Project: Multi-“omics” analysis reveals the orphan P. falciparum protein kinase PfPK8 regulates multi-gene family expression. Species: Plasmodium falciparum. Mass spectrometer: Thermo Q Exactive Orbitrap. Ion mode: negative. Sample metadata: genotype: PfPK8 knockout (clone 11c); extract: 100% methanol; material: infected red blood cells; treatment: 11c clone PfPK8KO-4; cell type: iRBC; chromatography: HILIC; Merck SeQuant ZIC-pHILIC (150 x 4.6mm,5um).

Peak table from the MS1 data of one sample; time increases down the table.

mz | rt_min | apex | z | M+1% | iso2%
484.987 | 16.00 | 1.4e5 | - | - | -
428.855 | 16.00 | 7.7e4 | - | - | -
203.067 | 16.01 | 3.2e5 | 1 | 11 | -
685.007 | 16.01 | 1.2e5 | 1 | 17 | -
152.986 | 16.01 | 9.7e4 | - | - | -
782.983 | 16.03 | 8.2e4 | - | - | -
587.029 | 16.03 | 8.0e4 | - | - | -
568.055 | 16.03 | 5.6e4 | - | - | -
836.961 | 16.05 | 1.1e5 | - | - | -
290.036 | 16.05 | 9.0e4 | - | - | -
388.183 | 16.05 | 4.9e4 | - | - | -
444.972 | 16.06 | 5.3e4 | - | - | -
603.964 | 16.06 | 5.0e4 | - | - | -
415.123 | 16.06 | 4.8e4 | - | - | -
684.049 | 16.06 | 4.8e4 | - | - | -
112.993 | 16.08 | 1.5e5 | - | - | -
317.147 | 16.08 | 9.2e4 | - | - | -
445.118 | 16.08 | 7.5e4 | - | - | -
527.958 | 16.08 | 6.8e4 | 1 | 40 | 17
505.988 | 16.09 | 4.3e5 | 1 | 14 | -
500.972 | 16.09 | 2.2e5 | - | - | -
317.098 | 16.09 | 1.9e5 | - | - | -
415.076 | 16.09 | 1.2e5 | - | - | -
198.054 | 16.09 | 1.2e5 | - | - | -
782.027 | 16.09 | 5.3e4 | - | - | -
858.943 | 16.09 | 4.8e4 | - | - | -
738.984 | 16.11 | 2.8e5 | 1 | 15 | 4
641.007 | 16.11 | 2.8e5 | 1 | 14 | -
239.017 | 16.11 | 2.5e5 | - | - | -
662.985 | 16.11 | 2.0e5 | 1 | 20 | -
565.011 | 16.11 | 1.4e5 | 1 | 17 | -
891.113 | 16.11 | 7.6e4 | - | - | -
760.961 | 16.11 | 6.7e4 | - | - | -
989.092 | 16.11 | 6.3e4 | - | - | -
467.035 | 16.13 | 1.4e5 | 1 | 6 | -
630.062 | 16.13 | 9.4e4 | 1 | 22 | -
369.010 | 16.13 | 8.2e4 | - | - | -
728.039 | 16.13 | 8.2e4 | 1 | 26 | -
336.993 | 16.13 | 7.9e4 | - | - | -
196.895 | 16.15 | 1.8e5 | - | - | -
379.955 | 16.15 | 1.5e5 | - | - | -
116.929 | 16.15 | 1.2e5 | - | - | -
303.961 | 16.15 | 7.1e4 | - | - | -
401.938 | 16.15 | 6.0e4 | - | - | -
112.999 | 16.15 | 5.0e4 | - | - | -
826.018 | 16.15 | 5.0e4 | - | - | -
426.022 | 16.15 | 4.8e4 | - | - | -
205.983 | 16.18 | 7.5e4 | - | - | -
112.975 | 16.20 | 6.5e4 | - | - | -
458.153 | 16.20 | 5.7e4 | 1 | 18 | -
500.236 | 16.23 | 4.0e5 | 1 | 29 | 7
583.071 | 16.23 | 1.7e5 | 1 | 18 | -
485.094 | 16.23 | 1.6e5 | 1 | 18 | -
598.213 | 16.23 | 1.0e5 | 1 | 35 | -
703.028 | 16.23 | 5.1e4 | - | - | -
145.062 | 16.23 | 4.8e4 | - | - | -
287.029 | 16.25 | 9.9e4 | - | - | -
409.099 | 16.25 | 9.1e4 | - | - | -
507.076 | 16.25 | 7.0e4 | - | - | -
605.052 | 16.25 | 6.0e4 | - | - | -
309.011 | 16.25 | 5.0e4 | - | - | -
282.157 | 16.27 | 3.3e5 | 1 | 17 | -
681.048 | 16.27 | 5.0e4 | - | - | -
211.034 | 16.27 | 4.9e4 | - | - | -
263.041 | 16.28 | 5.6e4 | - | - | -
170.022 | 16.28 | 4.8e4 | - | - | -
112.977 | 16.30 | 1.6e5 | - | - | -
219.563 | 16.30 | 1.2e5 | 2 | 32 | -
380.134 | 16.30 | 9.0e4 | - | - | -
374.168 | 16.30 | 6.9e4 | - | - | -
370.990 | 16.30 | 5.5e4 | - | - | -
165.040 | 16.30 | 4.7e4 | - | - | -
358.102 | 16.32 | 4.1e5 | 1 | 12 | -
440.132 | 16.32 | 2.8e5 | 1 | 24 | -
242.115 | 16.32 | 2.6e5 | 1 | 10 | -
282.107 | 16.32 | 9.1e4 | - | - | -
456.079 | 16.32 | 8.1e4 | - | - | -
380.085 | 16.32 | 8.0e4 | - | - | -
538.110 | 16.32 | 7.8e4 | - | - | -
554.056 | 16.32 | 5.1e4 | - | - | -
273.015 | 16.33 | 1.6e5 | - | - | -
294.995 | 16.35 | 5.0e4 | - | - | -
112.976 | 16.37 | 1.2e5 | - | - | -
273.001 | 16.37 | 4.7e4 | - | - | -
303.083 | 16.39 | 4.2e5 | 1 | 16 | -
187.098 | 16.39 | 5.7e4 | - | - | -
460.028 | 16.40 | 3.8e5 | 1 | 12 | -
401.060 | 16.40 | 2.5e5 | 1 | 20 | -
384.033 | 16.40 | 9.6e4 | - | - | -
579.985 | 16.40 | 5.3e4 | - | - | -
485.135 | 16.40 | 5.0e4 | - | - | -
482.010 | 16.44 | 8.9e4 | - | - | -
417.021 | 16.44 | 8.4e4 | - | - | -
690.258 | 16.44 | 7.9e4 | 1 | 44 | -
558.004 | 16.44 | 7.9e4 | - | - | -
180.522 | 16.44 | 7.7e4 | - | - | -
259.141 | 16.44 | 7.4e4 | - | - | -
148.044 | 16.44 | 6.2e4 | - | - | -
285.073 | 16.44 | 5.2e4 | - | - | -
134.047 | 16.45 | 4.1e5 | 1 | 8 | -
319.043 | 16.45 | 3.1e5 | 1 | 9 | -
275.089 | 16.47 | 4.6e5 | 1 | 13 | -
397.130 | 16.47 | 3.3e5 | 1 | 21 | -
373.066 | 16.47 | 8.0e4 | 1 | 20 | -
593.084 | 16.47 | 4.9e4 | - | - | -
307.080 | 16.47 | 4.8e4 | - | - | -
394.059 | 16.49 | 1.0e5 | - | - | -
367.066 | 16.49 | 5.7e4 | - | - | -
938.022 | 16.49 | 4.7e4 | - | - | -
840.045 | 16.50 | 2.8e5 | 1 | 28 | 7
439.096 | 16.50 | 2.2e5 | 1 | 18 | 10
309.507 | 16.50 | 1.1e5 | 2 | 20 | -
862.026 | 16.50 | 6.9e4 | 1 | 24 | -
764.049 | 16.50 | 6.9e4 | - | - | -
620.017 | 16.50 | 5.8e4 | 1 | 27 | -
537.072 | 16.50 | 5.7e4 | - | - | -
296.082 | 16.50 | 4.7e4 | - | - | -
178.051 | 16.52 | 5.3e4 | - | - | -
454.976 | 16.52 | 4.8e4 | - | - | -
330.108 | 16.54 | 1.0e5 | - | - | -
349.054 | 16.54 | 5.4e4 | - | - | -
542.192 | 16.54 | 4.9e4 | - | - | -
185.567 | 16.56 | 7.9e4 | - | - | -
568.095 | 16.56 | 6.1e4 | 1 | 28 | -
232.130 | 16.57 | 4.5e5 | 1 | 10 | -
492.101 | 16.57 | 7.5e4 | - | - | -
378.982 | 16.57 | 6.6e4 | - | - | -
632.172 | 16.57 | 4.9e4 | - | - | -
470.118 | 16.59 | 3.7e5 | 1 | 18 | -
357.000 | 16.59 | 3.3e5 | 1 | 9 | -
323.147 | 16.59 | 8.5e4 | - | - | -
394.124 | 16.59 | 8.1e4 | 1 | 22 | -
289.116 | 16.59 | 5.5e4 | - | - | -
112.994 | 16.60 | 1.7e5 | - | - | -
282.963 | 16.60 | 9.6e4 | - | - | -
302.147 | 16.62 | 8.3e4 | - | - | -
375.152 | 16.62 | 8.2e4 | - | - | -
88.988 | 16.64 | 9.0e4 | - | - | -
487.306 | 16.66 | 6.5e4 | 1 | 34 | 41
149.009 | 16.67 | 3.5e5 | - | - | -
112.995 | 16.67 | 9.7e4 | - | - | -
180.952 | 16.67 | 8.1e4 | - | - | -
289.068 | 16.67 | 7.9e4 | - | - | -
402.011 | 16.69 | 2.1e5 | 1 | 11 | -
338.990 | 16.69 | 2.1e5 | 1 | 4 | -
118.951 | 16.69 | 1.3e5 | - | - | -
304.079 | 16.69 | 1.1e5 | - | - | -
262.994 | 16.69 | 5.5e4 | - | - | -
360.972 | 16.69 | 5.3e4 | - | - | -
375.116 | 16.71 | 7.1e4 | 1 | 11 | -
112.994 | 16.73 | 1.8e5 | - | - | -
112.979 | 16.73 | 1.1e5 | - | - | -
300.097 | 16.73 | 1.1e5 | - | - | -
136.949 | 16.73 | 9.8e4 | - | - | -
275.017 | 16.74 | 4.6e5 | 1 | 7 | -
274.141 | 16.74 | 3.6e5 | 1 | 13 | -
514.328 | 16.74 | 1.7e5 | 1 | 25 | -
318.094 | 16.74 | 1.3e5 | - | - | -
362.121 | 16.74 | 5.0e4 | - | - | -
447.063 | 16.76 | 7.2e4 | - | - | -
136.962 | 16.77 | 1.0e5 | - | - | -
744.084 | 16.77 | 9.1e4 | 1 | 34 | -
545.037 | 16.77 | 5.0e4 | - | - | -
112.998 | 16.77 | 4.8e4 | - | - | -
523.055 | 16.79 | 2.1e5 | 1 | 22 | 13
288.084 | 16.79 | 9.4e4 | - | - | -
360.050 | 16.79 | 8.2e4 | - | - | -
436.039 | 16.79 | 8.0e4 | - | - | -
598.211 | 16.81 | 8.5e4 | 1 | 27 | -
158.944 | 16.83 | 7.6e4 | - | - | -
370.054 | 16.83 | 7.4e4 | - | - | -
147.030 | 16.83 | 6.5e4 | - | - | -
134.865 | 16.83 | 5.9e4 | - | - | -
88.988 | 16.84 | 1.4e5 | - | - | -
236.024 | 16.84 | 8.6e4 | - | - | -
112.977 | 16.86 | 1.5e5 | - | - | -
275.089 | 16.88 | 4.2e5 | 1 | 12 | -
243.062 | 16.89 | 2.8e5 | 1 | 6 | -
89.024 | 16.89 | 1.7e5 | - | - | -
283.055 | 16.89 | 8.4e4 | - | - | -
146.046 | 16.89 | 5.1e4 | - | - | -
299.016 | 16.91 | 8.6e4 | - | - | -
381.031 | 16.91 | 5.6e4 | - | - | -
359.040 | 16.93 | 2.6e5 | 1 | 14 | -
277.035 | 16.93 | 1.2e5 | - | - | -
229.083 | 16.93 | 7.7e4 | - | - | -
281.004 | 16.93 | 7.2e4 | - | - | -
526.172 | 16.93 | 6.2e4 | 1 | 41 | -
505.161 | 16.93 | 6.0e4 | - | - | -
373.057 | 16.93 | 4.9e4 | - | - | -
201.038 | 16.96 | 8.0e4 | - | - | -
161.046 | 16.96 | 6.8e4 | - | - | -
776.469 | 16.98 | 2.1e5 | - | - | -
112.977 | 16.98 | 1.4e5 | - | - | -
112.989 | 16.98 | 1.3e5 | - | - | -
483.202 | 16.98 | 1.1e5 | - | - | -
98.967 | 16.98 | 6.9e4 | - | - | -
269.039 | 17.00 | 1.4e5 | - | - | -
378.971 | 17.00 | 4.8e4 | - | - | -
96.957 | 17.01 | 1.3e5 | - | - | -
507.087 | 17.01 | 6.0e4 | - | - | -
469.186 | 17.03 | 7.1e4 | 1 | 29 | -
217.119 | 17.05 | 4.2e5 | 1 | 11 | -
367.007 | 17.05 | 9.1e4 | - | - | -
166.023 | 17.06 | 6.4e4 | - | - | -
315.097 | 17.06 | 6.3e4 | - | - | -
775.466 | 17.08 | 4.6e5 | - | - | -
393.109 | 17.08 | 1.2e5 | 1 | 17 | -
777.468 | 17.08 | 7.3e4 | - | - | -
361.100 | 17.08 | 6.2e4 | - | - | -
304.079 | 17.09 | 1.0e5 | - | - | -
649.099 | 17.11 | 8.6e4 | - | - | -
611.251 | 17.11 | 5.6e4 | - | - | -
731.097 | 17.15 | 3.4e5 | 1 | 31 | 19
829.071 | 17.15 | 1.5e5 | 1 | 36 | 24
807.089 | 17.15 | 1.2e5 | 1 | 29 | 23
747.071 | 17.15 | 9.5e4 | 1 | 29 | 19
655.107 | 17.15 | 6.2e4 | 1 | 32 | -
264.942 | 17.16 | 2.9e5 | - | - | -
88.988 | 17.16 | 1.7e5 | - | - | -
112.976 | 17.16 | 1.5e5 | - | - | -
753.078 | 17.16 | 8.4e4 | 1 | 30 | 23
851.052 | 17.20 | 4.9e4 | - | - | -
588.075 | 17.22 | 7.2e4 | 1 | 23 | -
98.967 | 17.23 | 6.8e4 | - | - | -
554.123 | 17.27 | 6.0e4 | - | - | -
112.994 | 17.28 | 1.5e5 | - | - | -
541.324 | 17.28 | 4.7e4 | - | - | -
341.039 | 17.30 | 5.8e4 | - | - | -
275.017 | 17.30 | 5.4e4 | - | - | -
88.988 | 17.32 | 2.9e5 | - | - | -
314.896 | 17.32 | 8.3e4 | - | - | -
158.944 | 17.32 | 6.4e4 | - | - | -
482.961 | 17.33 | 1.5e5 | - | - | -
868.295 | 17.33 | 5.1e4 | 1 | 33 | -
232.893 | 17.35 | 5.0e4 | - | - | -
173.009 | 17.39 | 4.1e5 | 1 | 7 | -
129.019 | 17.39 | 1.1e5 | - | - | -
216.919 | 17.40 | 3.3e5 | - | - | -
112.977 | 17.40 | 1.8e5 | - | - | -
186.965 | 17.40 | 5.5e4 | - | - | -
158.935 | 17.42 | 1.1e5 | - | - | -
88.988 | 17.46 | 2.5e5 | - | - | -
472.784 | 17.49 | 5.2e4 | - | - | -
336.857 | 17.51 | 2.2e5 | - | - | -
412.842 | 17.51 | 9.7e4 | - | - | -
450.797 | 17.51 | 6.8e4 | - | - | -
180.942 | 17.51 | 6.6e4 | - | - | -
314.877 | 17.52 | 3.6e5 | - | - | -
98.956 | 17.52 | 3.3e5 | - | - | -
232.883 | 17.52 | 3.1e5 | - | - | -
138.971 | 17.52 | 2.0e5 | - | - | -
290.968 | 17.52 | 1.8e5 | 1 | 5 | -
196.932 | 17.52 | 1.8e5 | - | - | -
112.993 | 17.52 | 1.7e5 | - | - | -
218.905 | 17.52 | 1.7e5 | - | - | -
136.940 | 17.52 | 1.5e5 | - | - | -
195.926 | 17.52 | 1.4e5 | - | - | -
388.935 | 17.52 | 1.2e5 | - | - | -
174.938 | 17.52 | 9.5e4 | - | - | -
176.917 | 17.52 | 9.1e4 | - | - | -
238.890 | 17.52 | 9.0e4 | - | - | -
352.832 | 17.52 | 8.7e4 | - | - | -
152.918 | 17.52 | 8.5e4 | - | - | -
434.826 | 17.52 | 8.3e4 | - | - | -
308.046 | 17.52 | 8.2e4 | - | - | -
314.863 | 17.52 | 7.4e4 | 1 | 27 | 37
330.852 | 17.52 | 7.0e4 | - | - | -
456.808 | 17.52 | 6.8e4 | - | - | -
330.843 | 17.52 | 6.8e4 | - | - | -
98.964 | 17.52 | 5.8e4 | - | - | -
97.959 | 17.52 | 5.7e4 | - | - | -
292.894 | 17.52 | 5.5e4 | - | - | -
338.854 | 17.52 | 4.7e4 | - | - | -
134.916 | 17.54 | 1.1e5 | - | - | -
154.966 | 17.57 | 8.0e4 | - | - | -
443.182 | 17.61 | 7.3e4 | - | - | -
442.017 | 17.61 | 5.5e4 | - | - | -
345.214 | 17.62 | 2.9e5 | - | - | -
109.004 | 17.62 | 2.7e5 | - | - | -
288.987 | 17.66 | 2.9e5 | 1 | 8 | 4
87.008 | 17.66 | 6.7e4 | - | - | -
112.992 | 17.67 | 1.8e5 | - | - | -
310.968 | 17.67 | 1.2e5 | - | - | -
474.011 | 17.67 | 8.2e4 | - | - | -
346.218 | 17.67 | 5.1e4 | - | - | -
111.009 | 17.69 | 1.7e5 | - | - | -
452.029 | 17.69 | 6.8e4 | - | - | -
112.974 | 17.71 | 6.9e4 | - | - | -
230.999 | 17.71 | 6.8e4 | 1 | 25 | -
212.989 | 17.71 | 6.2e4 | - | - | -
314.895 | 17.71 | 5.6e4 | - | - | -
191.034 | 17.72 | 1.4e5 | - | - | -
213.001 | 17.72 | 9.8e4 | - | - | -
190.996 | 17.72 | 9.4e4 | - | - | -
376.044 | 17.72 | 7.3e4 | - | - | -
191.001 | 17.77 | 1.3e5 | - | - | -
191.043 | 17.77 | 6.9e4 | - | - | -
112.997 | 17.79 | 1.1e5 | - | - | -
724.022 | 17.80 | 6.6e4 | 1 | 19 | -
317.147 | 17.82 | 7.2e4 | - | - | -
203.104 | 17.84 | 1.9e5 | 1 | 11 | -
702.039 | 17.84 | 8.3e4 | 1 | 24 | -
98.967 | 17.84 | 7.9e4 | - | - | -
626.051 | 17.84 | 6.9e4 | - | - | -
112.998 | 17.84 | 5.0e4 | - | - | -
474.195 | 17.87 | 8.4e4 | 1 | 22 | -
304.078 | 17.90 | 1.6e5 | 1 | 13 | -
230.530 | 17.90 | 7.7e4 | 2 | 25 | -
484.049 | 17.90 | 5.7e4 | - | - | -
89.024 | 17.92 | 1.7e5 | - | - | -
402.047 | 17.92 | 6.2e4 | - | - | -
462.067 | 17.94 | 3.2e5 | 1 | 18 | 4
560.037 | 17.94 | 6.4e4 | 1 | 25 | -
88.988 | 18.01 | 9.7e4 | - | - | -
98.967 | 18.01 | 7.2e4 | - | - | -
260.125 | 18.06 | 8.2e4 | - | - | -
1030.347 | 18.06 | 5.1e4 | 1 | 54 | -
112.994 | 18.08 | 1.8e5 | - | - | -
98.967 | 18.08 | 6.9e4 | - | - | -
542.039 | 18.09 | 4.9e4 | 1 | 28 | -
520.056 | 18.11 | 8.2e4 | 1 | 22 | -
444.070 | 18.13 | 6.7e4 | - | - | -
277.141 | 18.15 | 7.6e4 | - | - | -
98.967 | 18.15 | 6.0e4 | - | - | -
118.951 | 18.16 | 1.0e5 | - | - | -
464.098 | 18.16 | 1.0e5 | 1 | 20 | -
302.147 | 18.19 | 1.8e5 | 1 | 12 | -
112.995 | 18.19 | 1.6e5 | - | - | -
216.928 | 18.19 | 1.1e5 | - | - | -
112.978 | 18.21 | 1.8e5 | - | - | -
404.131 | 18.21 | 5.2e4 | - | - | -
132.868 | 18.23 | 7.9e4 | - | - | -
134.865 | 18.23 | 7.4e4 | - | - | -
143.071 | 18.23 | 5.7e4 | - | - | -
274.141 | 18.25 | 1.7e5 | - | - | -
88.988 | 18.25 | 8.6e4 | - | - | -
390.115 | 18.28 | 1.4e5 | 1 | 15 | -
541.324 | 18.28 | 4.8e4 | - | - | -
304.061 | 18.31 | 5.1e4 | - | - | -
112.979 | 18.33 | 1.1e5 | - | - | -
90.971 | 18.34 | 8.8e4 | - | - | -
320.978 | 18.36 | 2.4e5 | 1 | 9 | -
418.951 | 18.36 | 5.9e4 | - | - | -
112.975 | 18.40 | 9.8e4 | - | - | -
504.158 | 18.41 | 8.5e4 | - | - | -
376.100 | 18.45 | 7.3e4 | 1 | 24 | -
112.996 | 18.46 | 1.4e5 | - | - | -
88.988 | 18.46 | 8.0e4 | - | - | -
447.137 | 18.52 | 7.7e4 | 1 | 17 | -
238.900 | 18.52 | 5.7e4 | - | - | -
112.977 | 18.57 | 1.7e5 | - | - | -
112.992 | 18.57 | 1.1e5 | - | - | -
579.027 | 18.57 | 8.0e4 | 1 | 22 | -
98.967 | 18.58 | 6.7e4 | - | - | -
98.967 | 18.65 | 5.8e4 | - | - | -
302.065 | 18.65 | 4.8e4 | - | - | -
112.978 | 18.82 | 1.0e5 | - | - | -
166.054 | 18.89 | 2.9e5 | - | - | -
112.994 | 18.89 | 1.5e5 | - | - | -
112.979 | 18.89 | 1.1e5 | - | - | -
640.379 | 18.89 | 1.1e5 | - | - | -
136.962 | 18.89 | 8.2e4 | - | - | -
112.992 | 19.01 | 1.1e5 | - | - | -
90.971 | 19.01 | 1.1e5 | - | - | -
112.977 | 19.14 | 1.6e5 | - | - | -
112.996 | 19.24 | 8.0e4 | - | - | -
158.944 | 19.26 | 1.1e5 | - | - | -
112.994 | 19.31 | 1.4e5 | - | - | -
90.971 | 19.33 | 1.1e5 | - | - | -
160.949 | 19.40 | 8.4e4 | - | - | -
98.967 | 19.40 | 6.2e4 | - | - | -
112.977 | 19.43 | 1.6e5 | - | - | -
112.996 | 19.43 | 7.9e4 | - | - | -
100.985 | 19.48 | 3.1e5 | - | - | -
116.960 | 19.48 | 1.4e5 | - | - | -
112.993 | 19.49 | 1.5e5 | - | - | -
320.062 | 19.49 | 1.4e5 | 1 | 15 | -
112.978 | 19.56 | 1.3e5 | - | - | -
98.967 | 19.56 | 5.4e4 | - | - | -
487.306 | 19.61 | 3.6e5 | - | - | -
515.329 | 19.61 | 1.7e5 | - | - | -
112.977 | 19.61 | 1.5e5 | - | - | -
489.304 | 19.61 | 1.3e5 | - | - | -
399.250 | 19.66 | 1.1e5 | - | - | -
678.500 | 19.68 | 2.3e5 | - | - | -
369.251 | 19.68 | 7.7e4 | - | - | -
98.967 | 19.68 | 5.8e4 | - | - | -
242.140 | 19.68 | 5.5e4 | - | - | -
229.155 | 19.69 | 4.9e4 | - | - | -
143.083 | 19.73 | 1.5e5 | - | - | -
241.156 | 19.73 | 1.4e5 | - | - | -
213.161 | 19.73 | 1.2e5 | - | - | -
741.500 | 19.73 | 8.3e4 | - | - | -
713.474 | 19.74 | 8.9e4 | - | - | -
112.994 | 19.81 | 1.4e5 | - | - | -
294.179 | 19.81 | 5.3e4 | - | - | -
488.309 | 19.83 | 8.7e4 | - | - | -
98.967 | 19.83 | 6.2e4 | - | - | -
679.503 | 19.86 | 5.1e4 | - | - | -
